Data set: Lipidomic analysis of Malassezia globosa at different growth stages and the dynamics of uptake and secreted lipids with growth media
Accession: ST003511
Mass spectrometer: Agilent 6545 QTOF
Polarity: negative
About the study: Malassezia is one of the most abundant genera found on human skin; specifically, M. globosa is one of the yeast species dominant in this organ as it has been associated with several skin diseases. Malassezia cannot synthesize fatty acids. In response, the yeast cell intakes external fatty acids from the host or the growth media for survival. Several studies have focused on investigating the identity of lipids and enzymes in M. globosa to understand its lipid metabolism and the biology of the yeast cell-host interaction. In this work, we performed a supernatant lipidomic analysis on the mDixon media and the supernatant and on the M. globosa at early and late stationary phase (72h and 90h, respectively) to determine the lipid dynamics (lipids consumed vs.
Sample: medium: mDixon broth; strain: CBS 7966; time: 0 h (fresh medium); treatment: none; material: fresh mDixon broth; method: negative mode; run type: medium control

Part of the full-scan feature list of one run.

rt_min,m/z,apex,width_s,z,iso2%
3.55,107.025,1.3e3,2,-,-
3.59,199.171,1.5e3,4,-,-
3.60,106.041,1.3e3,4,-,-
3.61,350.272,1.4e3,4,-,-
3.66,203.017,2.7e3,8,-,-
3.68,247.025,1.2e3,7,-,-
3.69,795.543,1.3e3,4,1,-
3.70,227.203,1.9e3,4,-,-
3.71,220.027,1.1e3,4,-,-
3.73,473.098,1.8e3,3,-,-
3.73,269.213,1.7e3,4,-,-
3.74,475.095,1.7e3,5,-,-
3.74,380.244,1.4e3,6,-,-
3.74,313.278,2.6e3,2,-,-
3.74,338.252,2.3e3,4,-,-
3.74,348.232,1.8e3,3,1,-
3.74,399.274,1.6e3,3,-,-
3.74,647.501,1.4e3,3,1,-
3.74,313.293,1.0e3,5,-,-
3.75,356.263,2.5e3,4,1,25
3.75,375.252,2.1e3,4,-,-
3.75,426.249,1.6e3,3,1,-
3.75,397.234,1.6e3,5,-,-
3.75,376.255,1.3e3,2,-,-
3.75,400.270,2.3e3,4,-,-
3.75,426.266,1.6e3,4,-,-
3.75,268.265,1.3e3,5,-,-
3.75,339.257,1.1e3,3,-,-
3.75,401.274,1.0e3,2,-,-
3.76,425.270,1.1e3,3,-,-
3.76,311.170,2.2e3,9,1,-
3.76,293.178,1.2e3,4,-,-
3.78,451.308,1.4e3,4,1,-
3.80,248.025,1.2e3,11,-,-
3.80,296.232,1.7e3,6,-,-
3.81,221.800,1.2e3,4,-,-
3.88,373.261,1.8e3,4,-,-
3.90,284.268,1.1e3,10,-,-
3.91,174.007,1.1e3,4,-,-
3.91,221.025,1.0e3,11,-,-
3.94,177.017,1.3e3,6,-,-
3.95,175.022,1.5e3,1,-,-
3.95,417.288,1.6e3,4,-,-
3.96,220.027,1.2e3,19,-,-
3.96,246.027,1.1e3,4,-,-
3.97,146.966,1.1e3,11,-,-
3.99,121.041,1.0e3,2,-,-
4.01,300.263,2.5e3,4,-,-
4.02,461.314,1.8e3,3,-,-
4.03,343.268,1.4e3,4,-,-
4.10,225.187,2.1e3,5,-,-
4.10,385.241,1.9e3,4,-,-
4.10,343.230,1.6e3,4,-,-
4.10,225.224,1.1e3,4,-,-
4.11,384.244,1.5e3,4,-,-
4.11,297.225,1.3e3,4,-,-
4.11,386.242,1.1e3,2,-,-
4.11,549.367,1.1e3,5,1,-
4.12,109.041,1.6e3,8,-,-
4.12,795.544,1.2e3,4,-,-
4.12,387.237,1.3e3,5,-,-
4.13,187.003,1.1e3,5,-,-
4.16,160.010,1.1e3,4,-,-
4.17,174.025,1.3e3,4,-,-
4.17,174.828,1.7e3,8,-,-
4.17,176.021,1.2e3,4,-,-
4.19,246.025,1.5e3,9,-,-
4.20,249.020,1.2e3,2,-,-
4.21,315.256,2.6e3,4,-,-
4.23,299.260,1.6e3,4,-,-
4.24,426.286,2.3e3,3,1,-
4.24,499.113,2.0e3,4,1,65
4.24,374.248,1.9e3,4,-,-
4.24,364.268,1.7e3,4,-,-
4.24,406.260,1.5e3,6,1,-
4.24,699.532,1.3e3,3,-,-
4.24,425.290,1.1e3,4,-,-
4.25,452.282,1.4e3,4,-,-
4.25,423.250,1.3e3,5,1,-
4.25,139.007,1.2e3,3,-,-
4.25,677.550,3.0e3,3,1,16
4.25,401.267,2.4e3,3,1,-
4.25,382.279,2.1e3,5,-,-
4.25,451.286,1.4e3,3,-,-
4.25,453.283,1.1e3,4,-,-
4.29,338.307,1.8e3,2,-,-
4.29,298.250,1.2e3,1,-,-
4.31,180.924,1.0e3,3,-,-
4.32,247.024,1.1e3,2,-,-
4.35,129.021,1.2e3,2,-,-
4.35,176.020,1.1e3,4,-,-
4.36,221.024,1.0e3,4,-,-
4.37,447.334,1.1e3,5,-,-
4.38,403.309,1.0e3,5,-,-
4.39,569.302,1.6e3,5,-,-
4.39,570.304,1.0e3,3,-,-
4.39,186.007,1.1e3,5,-,-
4.41,130.000,1.2e3,2,-,-
4.41,105.017,1.3e3,4,-,-
4.41,201.022,1.1e3,2,-,-
4.42,109.041,1.7e3,2,-,-
4.43,106.041,1.1e3,2,-,-
4.45,297.245,2.3e3,4,-,-
4.45,295.228,1.5e3,3,-,-
4.45,272.232,1.4e3,5,-,-
4.46,220.027,1.5e3,2,-,-
4.46,327.275,1.5e3,3,-,-
4.46,175.004,1.6e3,4,-,-
4.47,119.025,1.3e3,2,-,-
4.47,218.032,1.1e3,5,-,-
4.51,569.301,1.5e3,4,-,-
4.52,187.004,1.4e3,5,-,-
4.52,221.025,1.3e3,3,-,-
4.55,233.009,1.1e3,11,-,-
4.56,121.041,1.1e3,3,-,-
4.57,247.025,1.2e3,11,-,-
4.57,104.021,1.1e3,2,-,-
4.59,838.586,1.4e3,3,1,-
4.61,167.836,1.9e3,4,-,-
4.61,177.016,1.3e3,5,-,-
4.62,132.013,1.7e3,7,-,-
4.63,171.832,1.4e3,3,-,-
4.63,149.004,1.3e3,4,-,-
4.63,129.021,1.5e3,2,-,-
4.65,174.007,1.3e3,2,-,-
4.67,369.246,1.0e3,2,-,-
4.69,298.248,1.5e3,6,-,-
4.70,187.004,1.2e3,2,-,-
4.71,219.029,1.4e3,2,-,-
4.75,157.872,1.4e3,1,-,-
4.75,569.302,1.3e3,4,1,48
4.77,838.586,2.3e3,5,1,-
4.77,327.275,1.0e3,5,-,-
4.81,255.234,2.8e3,5,-,-
4.82,116.026,1.2e3,2,-,-
4.84,175.022,1.3e3,10,-,-
4.85,969.008,1.2e3,2,-,-
4.88,201.023,1.4e3,4,-,-
4.88,1339.822,1.2e3,19,1,-
4.93,246.026,1.2e3,8,-,-
4.94,295.229,2.2e3,4,1,-
4.94,174.025,1.3e3,4,-,-
4.96,186.006,1.4e3,2,-,-
4.96,838.584,1.5e3,4,1,-
4.96,221.800,1.4e3,5,-,-
4.96,569.301,1.1e3,4,-,-
4.97,105.018,1.7e3,4,-,-
4.97,139.007,1.0e3,2,-,-
4.98,1251.770,1.2e3,8,-,-
5.01,414.303,1.2e3,4,-,-
5.02,781.564,1.5e3,5,1,-
5.03,1207.743,1.1e3,12,-,-
5.03,155.874,1.1e3,4,-,-
5.03,160.009,1.0e3,6,-,-
5.04,130.000,1.4e3,2,-,-
5.06,180.923,1.2e3,3,-,-
5.06,103.002,1.2e3,1,-,-
5.07,247.025,1.3e3,4,-,-
5.07,233.009,1.5e3,3,-,-
5.08,157.871,1.4e3,2,-,-
5.09,249.021,1.6e3,11,-,-
5.10,373.277,1.6e3,7,-,-
5.12,839.587,1.4e3,4,-,-
5.13,838.586,1.6e3,4,-,-
5.13,147.009,1.1e3,3,-,-
5.16,187.004,1.2e3,2,-,-
5.18,285.245,2.7e3,6,-,-
5.20,353.271,1.1e3,5,-,-
5.20,146.012,1.0e3,10,-,-
5.27,119.025,1.4e3,3,-,-
5.27,177.017,1.1e3,10,-,-
5.28,175.021,1.5e3,7,-,-
5.30,220.028,1.2e3,5,-,-
5.31,167.836,2.4e3,2,-,-
5.31,297.244,1.3e3,3,-,-
5.31,221.800,1.2e3,6,-,-
5.32,104.997,1.2e3,2,-,-
5.32,176.020,1.3e3,3,-,-
5.33,201.023,1.7e3,5,-,-
5.37,174.006,1.4e3,1,-,-
5.37,264.966,1.2e3,2,-,-
5.38,133.009,2.4e3,2,-,-
5.39,248.025,1.4e3,16,-,-
5.40,187.004,1.1e3,2,-,-
5.41,232.013,1.1e3,4,-,-
5.42,190.020,1.0e3,2,-,-
5.43,781.564,1.7e3,4,1,-
5.49,219.029,1.1e3,2,-,-
5.50,436.238,1.3e3,4,-,-
5.51,109.041,1.6e3,6,-,-
5.52,481.242,1.3e3,3,-,-
5.52,437.235,1.1e3,5,-,-
5.53,139.007,1.1e3,4,-,-
5.53,168.836,2.7e3,30,-,-
5.55,249.022,1.5e3,4,-,-
5.55,129.021,1.4e3,5,-,-
5.57,174.024,1.5e3,4,-,-
5.57,130.000,1.3e3,2,-,-
5.58,125.900,2.4e3,20,-,-
5.58,132.014,1.7e3,3,-,-
